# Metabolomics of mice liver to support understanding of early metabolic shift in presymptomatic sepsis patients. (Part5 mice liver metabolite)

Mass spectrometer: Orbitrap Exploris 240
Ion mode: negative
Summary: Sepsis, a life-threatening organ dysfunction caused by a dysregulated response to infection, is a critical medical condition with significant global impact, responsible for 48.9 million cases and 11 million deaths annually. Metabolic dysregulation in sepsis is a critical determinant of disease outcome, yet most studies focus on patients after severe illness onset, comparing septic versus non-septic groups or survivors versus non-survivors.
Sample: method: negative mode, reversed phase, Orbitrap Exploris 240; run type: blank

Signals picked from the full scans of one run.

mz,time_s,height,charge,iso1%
573.332,568,2.2e5,1,38
125.873,571,1.5e6,-,-
200.859,572,1.5e5,-,-
617.358,572,1.4e5,1,39
338.874,572,1.1e5,-,-
101.941,581,4.3e5,-,-
241.914,581,1.3e5,-,-
223.901,581,1.3e5,-,-
135.902,587,2.8e6,-,-
212.911,587,1.5e5,-,-
223.901,587,1.2e5,-,-
337.206,596,5.9e5,1,17
596.010,598,2.6e5,1,39
606.039,599,4.7e5,1,51
339.200,600,1.8e6,1,20
407.188,600,1.3e5,1,27
68.996,602,1.3e6,-,-
328.098,602,3.2e5,1,21
219.951,608,1.3e5,-,-
125.873,610,1.7e6,-,-
223.901,610,1.3e5,-,-
200.859,611,2.2e5,-,-
381.232,614,3.4e5,1,21
68.996,615,1.3e6,-,-
68.996,618,1.2e6,-,-
68.996,623,1.2e6,-,-
425.258,626,2.1e5,1,21
68.996,628,1.2e6,-,-
223.901,630,1.2e5,-,-
469.284,635,1.5e5,1,24
100.934,636,4.5e6,-,-
144.923,636,1.4e6,-,-
119.908,636,4.0e5,-,-
99.926,636,3.7e5,-,-
200.859,636,2.7e5,-,-
186.904,636,2.5e5,-,-
134.895,636,2.0e5,-,-
183.856,636,2.0e5,-,-
163.897,636,2.0e5,-,-
145.924,636,2.0e5,-,-
212.911,636,1.8e5,-,-
241.914,636,1.3e5,-,-
83.931,636,1.2e5,-,-
68.996,638,1.3e6,-,-
223.901,639,1.4e5,-,-
219.951,641,1.1e5,-,-
219.951,645,1.2e5,-,-
125.873,647,1.5e6,-,-
223.901,647,1.3e5,-,-
200.859,648,1.4e5,-,-
101.934,656,5.4e5,-,-
99.926,656,4.0e5,-,-
115.921,656,3.7e5,-,-
116.929,656,3.4e5,-,-
98.939,656,2.2e5,-,-
200.859,656,2.0e5,-,-
134.895,656,1.7e5,-,-
83.931,656,1.4e5,-,-
135.902,664,3.2e6,-,-
125.873,664,1.6e6,-,-
223.901,668,1.2e5,-,-
112.986,674,2.6e6,-,-
200.859,676,1.6e5,-,-
223.901,676,1.3e5,-,-
112.986,688,2.6e6,-,-
135.902,691,2.8e6,-,-
219.951,691,1.6e5,-,-
200.859,692,1.5e5,-,-
223.901,693,1.4e5,-,-
133.907,693,2.1e5,-,-
112.986,694,2.7e6,-,-
68.996,694,1.3e6,-,-
219.951,702,1.1e5,-,-
680.058,705,1.2e5,1,65
101.934,712,5.2e5,-,-
200.859,712,2.2e5,-,-
98.939,712,2.0e5,-,-
125.873,716,1.7e6,-,-
145.931,719,5.2e6,-,-
135.902,719,3.6e6,-,-
219.951,719,2.2e5,-,-
223.901,719,1.4e5,-,-
88.933,719,1.3e5,-,-
132.923,719,1.1e5,-,-
68.996,720,1.2e6,-,-
200.859,729,2.8e5,-,-
212.911,729,1.7e5,-,-
125.873,735,1.6e6,-,-
223.901,735,1.3e5,-,-
68.996,740,1.2e6,-,-
352.853,746,6.3e5,-,-
338.874,746,1.8e5,-,-
200.859,746,1.5e5,-,-
515.823,746,1.3e5,-,-
135.902,748,2.9e6,1,1
219.951,748,1.4e5,-,-
223.901,750,1.3e5,-,-
125.873,755,1.5e6,-,-
68.996,772,1.3e6,-,-
112.986,780,2.6e6,-,-
